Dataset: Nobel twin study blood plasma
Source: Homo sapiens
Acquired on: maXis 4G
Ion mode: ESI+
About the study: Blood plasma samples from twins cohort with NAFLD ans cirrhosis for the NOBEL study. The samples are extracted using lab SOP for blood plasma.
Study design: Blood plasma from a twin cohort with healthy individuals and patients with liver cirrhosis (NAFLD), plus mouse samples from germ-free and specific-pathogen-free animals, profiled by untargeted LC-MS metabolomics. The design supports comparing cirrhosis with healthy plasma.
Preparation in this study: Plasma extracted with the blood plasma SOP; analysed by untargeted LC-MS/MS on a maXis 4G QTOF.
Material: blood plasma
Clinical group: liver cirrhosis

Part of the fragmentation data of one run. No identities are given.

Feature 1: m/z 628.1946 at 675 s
371.1043 (999), 223.0643 (516), 299.0627 (413), 355.0699 (405), 285.0089 (342), 281.0511 (305), 372.0968 (261), 356.0753 (245), 207.0304 (223), 225.0426 (212), 267.0028 (212), 282.0556 (175), 373.0947 (175), 445.1162 (167), 184.0743 (142), 447.1244 (130), 357.0609 (122), 283.0346 (109)

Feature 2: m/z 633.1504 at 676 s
633.1559 (999), 630.3652 (69), 297.1935 (64), 431.1080 (62), 283.0971 (57), 215.1412 (55), 123.1193 (53), 604.1309 (52), 349.0805 (51), 345.0174 (49), 227.0400 (48), 299.0033 (48), 358.0763 (48), 357.0656 (47), 225.0445 (46), 319.2156 (46), 390.2397 (45), 211.0235 (44)

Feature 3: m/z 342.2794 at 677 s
184.0731 (999), 262.2520 (525), 124.9980 (124), 263.2537 (99), 257.2648 (76), 83.0872 (54), 95.0847 (51), 97.1035 (44), 82.0669 (43), 340.0583 (41), 86.0958 (39), 307.2431 (37), 85.1038 (33), 342.2751 (32), 111.1184 (29), 153.1564 (29), 323.2356 (28), 185.2011 (27)

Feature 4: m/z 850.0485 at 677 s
184.0739 (999), 807.9993 (559), 830.5685 (155), 850.0414 (144), 831.5858 (126), 124.9998 (108), 846.5364 (92), 809.0018 (83), 847.5547 (56), 523.9647 (52), 832.5789 (51), 544.9684 (39), 185.0773 (36), 299.9247 (35), 245.9339 (33), 833.5702 (32), 675.9745 (31), 664.4920 (30)

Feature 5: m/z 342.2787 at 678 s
184.0748 (999), 262.2520 (722), 263.2586 (158), 185.0793 (105), 125.0002 (82), 256.2670 (72), 86.0961 (61), 123.1184 (45), 223.1591 (45), 257.2687 (38), 236.2388 (38), 309.0842 (35), 167.0857 (33), 123.0865 (32), 314.2437 (32), 107.0840 (31), 109.0646 (28), 150.1351 (28)

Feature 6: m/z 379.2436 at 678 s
184.0742 (999), 379.2432 (458), 370.2390 (327), 251.1226 (178), 86.0963 (94), 370.7411 (73), 371.2347 (65), 252.1201 (55), 371.7407 (53), 124.9999 (51), 246.2218 (47), 260.2381 (45), 178.1579 (44), 166.0641 (37), 135.1178 (35), 368.7348 (33), 149.1359 (31), 198.0153 (31)

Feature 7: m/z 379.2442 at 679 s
184.0737 (999), 379.2445 (413), 370.2411 (177), 371.7421 (94), 252.1243 (92), 371.2358 (85), 370.7404 (74), 135.1201 (54), 273.9992 (51), 260.2357 (47), 86.0979 (43), 185.0794 (43), 125.0034 (42), 97.1024 (37), 152.9979 (37), 320.1733 (36), 363.3655 (35), 85.1017 (34)

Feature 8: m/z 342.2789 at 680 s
184.0740 (999), 262.2527 (710), 263.2589 (155), 342.2799 (128), 185.0752 (62), 124.9993 (59), 95.0865 (46), 256.2677 (45), 257.2680 (36), 262.2055 (36), 239.2371 (31), 86.0953 (29), 321.2487 (23), 107.0875 (22), 82.0659 (22), 264.2573 (21)

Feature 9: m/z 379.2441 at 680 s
184.0752 (999), 379.2438 (512), 370.2380 (295), 370.7403 (183), 251.1254 (141), 86.0977 (102), 371.2404 (94), 252.1240 (70), 260.2382 (54), 157.0160 (37), 260.0237 (37), 261.2411 (37), 246.2332 (36), 206.1866 (35), 235.0979 (35), 250.0767 (35), 363.3690 (33), 320.1821 (31)

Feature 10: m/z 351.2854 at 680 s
184.0741 (999), 262.2536 (613), 342.2776 (129), 263.2573 (113), 124.9996 (72), 342.7820 (61), 86.0965 (41), 256.2656 (39), 185.0739 (32), 83.0871 (30), 186.0766 (24), 82.0658 (23)

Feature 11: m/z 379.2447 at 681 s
184.0728 (999), 379.2436 (468), 370.2374 (259), 370.7439 (184), 251.1271 (162), 371.7352 (110), 252.1243 (102), 372.2355 (68), 185.0804 (63), 371.2356 (61), 349.7155 (57), 273.9988 (54), 125.0002 (43), 260.2386 (43), 274.9951 (42), 321.1843 (40), 318.1788 (39), 157.0163 (38)

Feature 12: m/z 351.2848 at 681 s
184.0738 (999), 262.2535 (483), 342.2772 (151), 263.2578 (107), 185.0775 (74), 256.2662 (57), 342.7833 (55), 124.9999 (51), 86.0976 (35), 83.0852 (27)

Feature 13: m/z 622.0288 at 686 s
622.0296 (999), 619.4893 (568), 620.4897 (285), 339.2475 (164), 618.4833 (111), 280.1515 (66), 541.0102 (43), 340.2510 (42), 245.9349 (40), 393.9739 (40), 475.9954 (38), 540.0113 (31), 620.4224 (31), 265.9446 (31), 212.9159 (31), 340.1790 (31), 204.9750 (30), 243.9468 (30)

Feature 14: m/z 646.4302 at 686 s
646.4299 (999), 586.4067 (151), 474.2816 (75), 262.1482 (63), 587.4119 (56), 280.1514 (46), 379.2479 (39), 216.1389 (36), 281.1615 (33), 263.1524 (31), 643.4179 (30), 607.3787 (28), 191.1410 (27), 244.1362 (27), 305.2537 (27), 234.1469 (26), 235.1333 (24), 302.1450 (24)

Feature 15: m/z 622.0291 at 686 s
622.0298 (999), 619.4933 (733), 620.4939 (300), 339.2486 (166), 618.4831 (142), 280.1514 (51), 540.0035 (51), 393.9744 (45), 298.1749 (44), 620.4387 (41), 289.9506 (39), 337.2300 (37), 212.9164 (36), 285.9496 (36), 338.2372 (33), 290.9259 (30), 248.9163 (29), 520.0115 (26)

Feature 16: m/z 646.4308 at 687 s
646.4294 (999), 474.2855 (115), 586.4154 (94), 534.3083 (59), 234.1543 (54), 184.0769 (54), 280.1543 (53), 526.3810 (47), 216.1391 (46), 298.1606 (44), 362.1632 (36), 147.1121 (35), 217.1250 (35), 589.4022 (34), 171.1213 (32), 457.2335 (32), 527.4130 (32), 414.2615 (31)

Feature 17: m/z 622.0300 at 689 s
622.0299 (999), 619.4906 (771), 620.4963 (352), 618.4762 (171), 339.2509 (122), 619.4340 (77), 247.9341 (72), 540.0145 (48), 229.9234 (47), 351.9583 (47), 212.9160 (41), 268.9901 (41), 269.9341 (41), 331.9473 (41), 246.9121 (38), 338.2347 (38), 340.2614 (36), 393.9788 (34)

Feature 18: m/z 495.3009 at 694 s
495.2999 (999), 184.0747 (76), 493.3161 (61), 80.9484 (21), 218.9947 (21), 271.1043 (21), 281.2354 (19), 193.9463 (18), 202.9051 (18), 303.2257 (17), 179.1077 (16), 337.3112 (16), 392.2666 (16), 312.8323 (16), 470.7229 (16), 90.9753 (15), 109.1033 (15), 145.1042 (15)

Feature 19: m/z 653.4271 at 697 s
391.2009 (999), 653.4291 (550), 393.1972 (386), 389.1876 (313), 392.2017 (244), 301.0930 (175), 394.1972 (156), 270.0763 (154), 371.1692 (135), 215.0572 (133), 269.1060 (129), 158.9971 (127), 651.4171 (127), 373.1647 (126), 189.0045 (115), 213.0437 (115), 170.9934 (109), 169.0554 (106)

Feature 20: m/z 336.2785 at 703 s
184.0742 (999), 250.2535 (346), 81.0688 (67), 251.2603 (52), 293.1921 (47), 240.2338 (46), 317.1902 (41), 334.1720 (41), 137.1318 (38), 316.7056 (37), 314.1957 (37), 236.2421 (36), 95.0826 (35), 308.2499 (35), 79.0540 (33), 97.0996 (33), 151.1435 (32), 186.0896 (32)

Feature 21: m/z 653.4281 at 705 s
391.2018 (999), 653.4324 (834), 393.2089 (337), 389.1820 (298), 373.1818 (255), 394.2012 (236), 650.4639 (236), 392.2128 (186), 153.0212 (175), 158.9940 (173), 217.0478 (165), 262.0296 (162), 314.0945 (138), 651.4299 (138), 380.2879 (133), 191.0101 (122), 650.1346 (122), 213.0384 (120)

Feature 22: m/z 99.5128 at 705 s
97.0090 (999), 88.0056 (512), 98.0077 (377), 89.0025 (338), 82.0643 (200), 92.9964 (159), 78.9976 (155), 91.0078 (138)

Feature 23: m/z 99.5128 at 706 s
97.0095 (999), 98.0055 (487), 88.0056 (327), 89.0008 (276), 78.9990 (119), 92.9921 (116)

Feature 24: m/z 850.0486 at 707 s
808.0031 (999), 184.0739 (532), 850.0457 (179), 808.9913 (100), 675.9822 (90), 563.9648 (77), 846.5760 (70), 832.5892 (64), 664.5042 (63), 831.5725 (57), 834.6082 (55), 245.9383 (50), 665.5235 (48), 227.9318 (44), 86.0967 (42), 847.6682 (41), 847.5877 (40), 431.9485 (38)

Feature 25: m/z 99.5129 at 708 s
97.0105 (999), 88.0046 (469), 98.0081 (353), 83.9964 (167), 78.9997 (145), 92.9372 (106), 84.9934 (93)

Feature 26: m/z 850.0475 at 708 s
808.0011 (999), 184.0739 (379), 850.0535 (192), 809.0083 (105), 675.9855 (61), 319.9389 (58), 846.5774 (57), 830.5735 (50), 832.5692 (49), 652.4662 (44), 831.5721 (42), 227.9283 (41), 245.9381 (41), 833.5969 (38), 299.9285 (34), 305.9793 (32), 846.5157 (31), 665.5130 (31)

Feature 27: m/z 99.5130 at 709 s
97.0110 (999), 98.0053 (387), 88.0050 (356), 94.0011 (137), 79.0003 (134), 89.0015 (119), 86.9411 (75)

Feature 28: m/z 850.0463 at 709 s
807.9998 (999), 184.0743 (506), 809.0034 (176), 850.0527 (146), 832.5806 (95), 227.9248 (56), 675.9804 (52), 846.5380 (45), 185.0801 (41), 846.5721 (41), 833.6007 (40), 299.9222 (35), 317.9380 (35), 563.9719 (31), 847.5588 (31), 711.5302 (30), 442.0223 (30), 124.9999 (28)

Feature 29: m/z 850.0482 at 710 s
807.9990 (999), 184.0729 (772), 850.0440 (221), 832.5819 (174), 809.0011 (157), 675.9707 (103), 847.5519 (82), 523.9679 (80), 175.9914 (80), 299.9308 (76), 431.9515 (75), 543.9545 (64), 186.0761 (59), 319.9353 (58), 228.9105 (54), 847.6077 (54), 245.9356 (53), 809.9963 (52)

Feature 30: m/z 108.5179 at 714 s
88.0042 (999), 106.0151 (684), 98.0108 (259)

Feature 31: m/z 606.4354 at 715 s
606.4407 (999), 322.1664 (949), 304.1535 (366), 276.1618 (339), 603.4890 (271), 604.4961 (180), 147.1192 (101), 184.0746 (86), 175.1164 (83), 185.1591 (83), 324.2194 (83), 307.2733 (79), 129.1024 (78), 235.1339 (74), 163.1281 (73), 351.2492 (73), 245.1181 (69), 546.4778 (69)

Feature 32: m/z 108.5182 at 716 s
106.0118 (999), 80.9405 (756), 100.0121 (393)

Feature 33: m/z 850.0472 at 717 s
184.0742 (999), 808.0052 (779), 832.5882 (288), 850.0528 (181), 809.0079 (162), 833.5894 (151), 834.6008 (93), 245.9355 (60), 675.9865 (59), 305.9842 (46), 185.0786 (43), 246.9172 (43), 299.9301 (41), 185.9489 (40), 256.9693 (39), 247.9278 (38), 846.5569 (36), 146.9826 (35)

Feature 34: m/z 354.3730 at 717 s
354.3772 (999), 284.2981 (123), 352.3610 (42), 196.0687 (28), 125.0039 (27), 115.9054 (26), 149.0879 (26), 229.1058 (26), 198.9970 (24), 159.0517 (24), 282.8043 (24), 296.3359 (24), 131.0674 (22), 98.9623 (21), 125.9730 (21), 153.1234 (21), 351.7077 (21), 329.2142 (20)

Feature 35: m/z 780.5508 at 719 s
184.0742 (999), 780.5520 (143), 693.9937 (123), 778.5344 (101), 146.9818 (86), 125.0018 (67), 766.5787 (59), 764.5676 (53), 185.0750 (41), 575.5013 (36), 765.5620 (33), 86.0973 (33), 597.4850 (30), 777.5292 (26), 778.0989 (21)

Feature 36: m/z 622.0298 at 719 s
622.0302 (999), 619.4941 (198), 620.4951 (102), 540.0053 (48), 331.9492 (30), 476.0051 (28), 339.2486 (24), 415.9757 (22), 455.9844 (22), 269.9363 (21), 290.9250 (19), 340.2493 (19), 267.9440 (19), 605.5200 (17), 601.4841 (17), 246.9239 (16), 269.0008 (16), 247.9327 (15)

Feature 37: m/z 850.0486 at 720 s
184.0739 (999), 808.0002 (688), 832.5875 (164), 850.0490 (118), 809.0123 (109), 675.9841 (96), 834.5928 (73), 185.0797 (57), 833.5905 (56), 299.9305 (52), 227.9240 (52), 124.9987 (43), 186.0787 (34), 665.5114 (33), 543.9600 (30), 245.9407 (29), 175.9901 (28), 523.9380 (28)

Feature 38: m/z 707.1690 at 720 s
707.1727 (999), 184.0736 (587), 185.0753 (73), 704.5686 (71), 285.0129 (60), 703.5732 (57), 373.0935 (55), 225.0448 (38), 357.0640 (36), 579.9748 (36), 287.0075 (35), 124.9995 (35), 223.0637 (34), 372.0981 (34), 447.1190 (34), 529.4849 (33), 299.0599 (31), 528.4891 (29)

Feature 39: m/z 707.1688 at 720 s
707.1700 (999), 184.0739 (358), 185.0777 (64), 373.1007 (63), 703.5801 (55), 371.1004 (51), 299.0602 (50), 704.5810 (49), 356.0786 (46), 447.1245 (41), 448.1177 (41), 300.0660 (36), 125.0005 (32), 372.1012 (30), 361.0323 (28), 374.0962 (28), 431.0937 (25), 355.0684 (25)

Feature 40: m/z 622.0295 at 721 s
622.0287 (999), 619.4908 (380), 620.4994 (180), 339.2528 (103), 393.9647 (52), 227.9270 (43), 351.9619 (43), 477.9861 (42), 475.9978 (36), 246.9213 (35), 269.9357 (34), 353.9569 (34), 349.9590 (34), 287.9482 (32), 541.0076 (31), 539.9985 (30), 391.9655 (28), 558.0244 (27)

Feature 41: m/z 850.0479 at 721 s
184.0739 (999), 808.0001 (766), 832.5881 (259), 850.0488 (165), 809.0073 (164), 833.5889 (136), 675.9855 (79), 125.0002 (73), 248.9169 (72), 228.9094 (47), 834.6085 (47), 299.9268 (46), 175.9905 (45), 245.9362 (45), 227.9219 (41), 247.9341 (41), 665.5104 (40), 305.9799 (36)

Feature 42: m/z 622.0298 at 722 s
622.0302 (999), 619.4891 (316), 620.4977 (119), 540.0023 (104), 339.2489 (74), 393.9733 (48), 475.9966 (42), 269.9369 (40), 351.9543 (35), 340.2630 (34), 246.9223 (33), 309.9540 (33), 208.9654 (27), 331.9494 (26), 477.9804 (25), 83.0863 (24), 131.0930 (24), 243.9354 (24)

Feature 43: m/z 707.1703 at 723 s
184.0732 (999), 707.1669 (398), 185.0800 (206), 703.5833 (180), 704.5739 (145), 579.9973 (88), 691.5804 (87), 204.0555 (68), 429.0948 (59), 184.8863 (52), 186.0803 (45), 644.3833 (45), 692.5627 (45), 158.1102 (43), 120.9710 (42), 647.4606 (42), 616.6396 (41), 528.4865 (38)

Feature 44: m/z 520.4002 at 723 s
520.3976 (999), 250.1484 (414), 184.0749 (267), 296.1420 (154), 190.1225 (133), 518.4321 (112), 287.0431 (86), 191.1091 (82), 232.1307 (79), 383.2972 (79), 277.2248 (76), 334.1754 (76), 461.2552 (76), 225.0717 (73), 83.0903 (70), 149.1083 (70), 465.2248 (70), 382.2472 (68)

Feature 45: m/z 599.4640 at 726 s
599.4710 (999), 281.2470 (364), 597.4525 (172), 190.9988 (105), 264.2407 (92), 300.2619 (90), 147.1203 (77), 596.3364 (77), 318.2274 (73), 171.0975 (67), 299.2684 (67), 379.0577 (65), 560.4891 (64), 228.1158 (61), 284.1976 (60), 95.0845 (58), 310.2307 (57), 449.0500 (57)

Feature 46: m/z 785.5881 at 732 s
184.0744 (999), 185.0781 (101), 781.5557 (101), 785.5861 (92), 782.5660 (78), 125.0012 (46), 86.0963 (33), 766.5824 (27), 104.1066 (21)

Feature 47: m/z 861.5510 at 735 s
527.2997 (999), 163.1123 (925), 471.2393 (752), 415.1731 (501), 637.2958 (446), 693.3683 (442), 184.0748 (393), 149.0595 (315), 219.1733 (263), 416.1768 (255), 528.3019 (241), 472.2430 (231), 619.2989 (223), 731.4086 (212), 694.3668 (208), 749.4252 (186), 675.3557 (165), 583.3621 (145)

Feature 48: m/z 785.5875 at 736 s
184.0743 (999), 781.5552 (116), 782.5614 (107), 185.0768 (100), 785.5883 (81), 125.0001 (31), 186.0787 (29), 783.5644 (27)

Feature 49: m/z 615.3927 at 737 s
337.1694 (999), 279.2342 (678), 241.0713 (611), 339.1654 (345), 195.0656 (283), 613.3506 (251), 197.0782 (207), 203.0291 (207), 223.0581 (202), 339.2449 (196), 170.0496 (193), 104.1050 (184), 338.1818 (172), 209.0786 (166), 340.1660 (164), 342.1995 (158), 138.1065 (143), 211.0228 (143)

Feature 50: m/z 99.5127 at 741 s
88.0042 (999), 97.0099 (767), 89.0033 (439), 79.0007 (293), 82.0651 (172)

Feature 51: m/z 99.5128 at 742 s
97.0097 (999), 98.0068 (408), 88.0017 (317), 83.9972 (136), 92.9508 (98), 89.0049 (96)

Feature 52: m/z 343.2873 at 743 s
184.0746 (999), 264.2717 (613), 265.2734 (144), 343.2872 (101), 125.0005 (90), 185.0772 (87), 83.0876 (79), 256.2668 (49), 236.2379 (36), 250.2526 (34), 257.2709 (33), 224.1697 (24), 336.2816 (24), 301.2424 (23), 109.1009 (21), 101.0720 (21), 83.0735 (20)

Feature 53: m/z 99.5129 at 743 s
97.0102 (999), 88.0051 (501), 98.0065 (429), 83.9696 (126), 89.0025 (105), 79.0000 (50)

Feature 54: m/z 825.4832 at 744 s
184.0739 (999), 305.9824 (242), 825.4838 (205), 808.5878 (160), 809.5901 (79), 124.9997 (61), 306.9831 (41), 810.5914 (39), 104.1069 (35), 146.9805 (34), 185.0739 (31), 264.2669 (23), 86.0964 (21)

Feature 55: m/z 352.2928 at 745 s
184.0742 (999), 264.2697 (640), 343.2863 (139), 265.2731 (133), 125.0000 (81), 185.0777 (79), 343.7877 (68), 256.2646 (38), 86.0968 (29), 95.0861 (29), 266.2755 (21), 236.2417 (21)

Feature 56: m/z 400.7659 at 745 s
389.2563 (999), 184.0734 (960), 390.2603 (384), 389.7595 (326), 380.2521 (296), 371.2467 (226), 390.7541 (177), 294.1606 (169), 391.2545 (160), 380.7555 (130), 381.7509 (92), 125.0004 (81), 381.2460 (73), 295.1602 (67), 399.2459 (59), 303.1570 (49), 86.0974 (47), 166.0627 (43)

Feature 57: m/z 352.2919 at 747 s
184.0743 (999), 264.2691 (597), 265.2732 (134), 343.2868 (129), 185.0787 (72), 124.9996 (62), 343.7883 (47), 86.0966 (43), 256.2661 (43), 239.2355 (23)

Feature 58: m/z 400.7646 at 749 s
184.0741 (999), 389.2554 (790), 389.7604 (601), 390.2578 (463), 380.2514 (262), 380.7503 (188), 185.0774 (134), 371.7478 (130), 371.2459 (128), 372.2485 (115), 86.0963 (104), 294.1613 (90), 372.7495 (88), 390.7601 (75), 208.0245 (70), 196.0270 (67), 381.2538 (61), 104.1096 (57)

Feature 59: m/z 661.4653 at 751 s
661.4686 (999), 184.0721 (235), 405.2195 (135), 489.3532 (71), 616.3673 (60), 138.1358 (56), 169.0138 (56), 337.1064 (55), 308.1972 (53), 406.2302 (53), 344.2267 (52), 237.0435 (49), 185.0758 (47), 615.3847 (46), 137.0070 (45), 347.0627 (45), 370.7474 (45), 491.3570 (45)

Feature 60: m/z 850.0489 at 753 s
184.0739 (999), 808.0059 (826), 850.0462 (129), 809.0059 (123), 125.0005 (119), 832.5892 (110), 834.5983 (106), 185.0769 (83), 86.0965 (72), 675.9789 (70), 669.4816 (62), 207.0926 (56), 665.5170 (56), 146.9835 (52), 833.6176 (50), 789.5087 (46), 666.5008 (37), 725.5554 (37)

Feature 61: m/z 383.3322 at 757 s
383.3322 (999), 381.1848 (138), 338.3449 (111), 173.1348 (94), 175.1127 (85), 248.2572 (84), 167.1057 (79), 93.0683 (78), 341.2240 (74), 83.0495 (71), 381.2427 (71), 294.1365 (68), 209.0790 (66), 215.1441 (66), 81.0704 (63), 137.0592 (62), 229.1596 (61), 110.1043 (59)

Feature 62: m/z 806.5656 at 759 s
184.0742 (999), 806.5670 (188), 804.5523 (188), 284.0002 (156), 265.9880 (73), 785.4916 (61), 266.9960 (61), 285.0014 (53), 802.5498 (50), 125.0012 (48), 785.5856 (46), 803.5342 (41), 767.4839 (39), 786.4954 (39), 185.0761 (34), 520.5132 (33), 784.5817 (24), 548.2650 (24)

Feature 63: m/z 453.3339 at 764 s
453.3368 (999), 187.0386 (862), 450.2950 (132), 188.0409 (57), 422.2175 (46), 145.9536 (43), 439.2093 (43), 220.9274 (42), 103.9098 (38), 373.1698 (37), 209.0896 (36), 216.9251 (36), 440.5229 (36), 148.1700 (35), 289.7736 (34), 422.2834 (34), 126.0676 (33), 393.0933 (33)

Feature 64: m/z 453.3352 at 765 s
453.3359 (999), 187.0385 (699), 188.0391 (94), 205.0525 (62), 450.7463 (50), 450.2916 (49), 184.0743 (41), 361.3026 (38), 421.7009 (31), 191.0767 (29), 156.9931 (25), 451.3448 (25), 164.0134 (24), 199.0954 (23), 216.9412 (23), 312.1212 (23), 186.0830 (22), 125.0815 (21)

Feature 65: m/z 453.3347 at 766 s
453.3353 (999), 187.0376 (644), 188.0417 (39), 205.0478 (27), 206.0518 (14)

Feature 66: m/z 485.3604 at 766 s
485.3584 (999), 467.3464 (359), 441.3713 (195), 219.0650 (185), 482.3098 (178), 482.2640 (171), 186.0277 (167), 228.0590 (164), 83.0848 (153), 334.2156 (146), 418.3994 (136), 225.0192 (129), 283.2732 (125), 314.0647 (122), 468.3496 (122), 297.8913 (118), 115.9625 (115), 311.2991 (115)

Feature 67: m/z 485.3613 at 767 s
485.3593 (999), 467.3489 (377), 219.0642 (260), 380.2643 (193), 223.2261 (141), 315.0534 (113), 160.1127 (110), 101.0748 (107), 171.0020 (107), 107.9574 (101), 483.3589 (101), 158.9598 (98), 253.1076 (95), 483.2476 (92), 228.2217 (86), 320.2662 (86), 469.3544 (86), 250.1150 (80)

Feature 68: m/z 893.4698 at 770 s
725.5613 (999), 666.4828 (714), 184.0767 (645), 542.4943 (593), 726.5623 (591), 146.9807 (465), 543.4951 (375), 86.0978 (342), 305.9789 (211), 730.5183 (157), 890.5297 (147), 385.1678 (142), 416.2531 (130), 667.4874 (126), 102.0685 (119), 121.1029 (119), 718.1896 (116), 633.5120 (114)

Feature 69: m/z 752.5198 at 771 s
184.0747 (999), 752.5190 (634), 146.9819 (167), 547.4694 (166), 86.0978 (133), 693.4398 (107), 124.9993 (105), 569.4459 (104), 359.2601 (88), 361.2766 (78), 749.5148 (76), 185.0773 (65), 413.2022 (51), 570.4551 (49), 609.5137 (47), 94.0743 (44), 292.2956 (44), 79.0555 (43)

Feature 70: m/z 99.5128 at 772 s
97.0099 (999), 88.0045 (981), 78.9992 (796), 83.9959 (443), 89.0014 (257), 96.8873 (209), 98.0056 (209), 76.9339 (185)

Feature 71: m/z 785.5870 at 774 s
184.0741 (999), 781.5555 (198), 782.5659 (140), 185.0778 (99), 785.5862 (68), 124.9995 (61), 542.4909 (29), 726.5566 (29), 725.5557 (26), 649.5157 (26), 783.5651 (23)

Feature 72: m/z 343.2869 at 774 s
184.0752 (999), 264.2672 (356), 343.2840 (135), 265.2758 (113), 124.9984 (76), 256.2653 (41), 79.0587 (38), 286.0843 (38), 302.8358 (38), 86.0958 (35), 83.0865 (34), 236.2390 (34), 149.1299 (32), 133.0915 (31), 227.1596 (31), 110.0958 (30), 313.0665 (30), 113.0571 (29)

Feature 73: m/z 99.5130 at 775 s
89.0036 (999), 98.0060 (951), 88.0028 (863), 97.0105 (847), 84.9482 (368), 79.0011 (360), 82.0648 (208)

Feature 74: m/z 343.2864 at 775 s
184.0738 (999), 264.2677 (404), 343.2859 (193), 185.0779 (124), 236.2413 (111), 125.0004 (93), 239.2390 (69), 308.2455 (67), 109.1029 (62), 265.2762 (54), 256.2589 (52), 86.1020 (47), 184.0234 (46), 341.2662 (36), 93.0699 (35), 285.1584 (35), 129.9045 (34), 79.0456 (33)
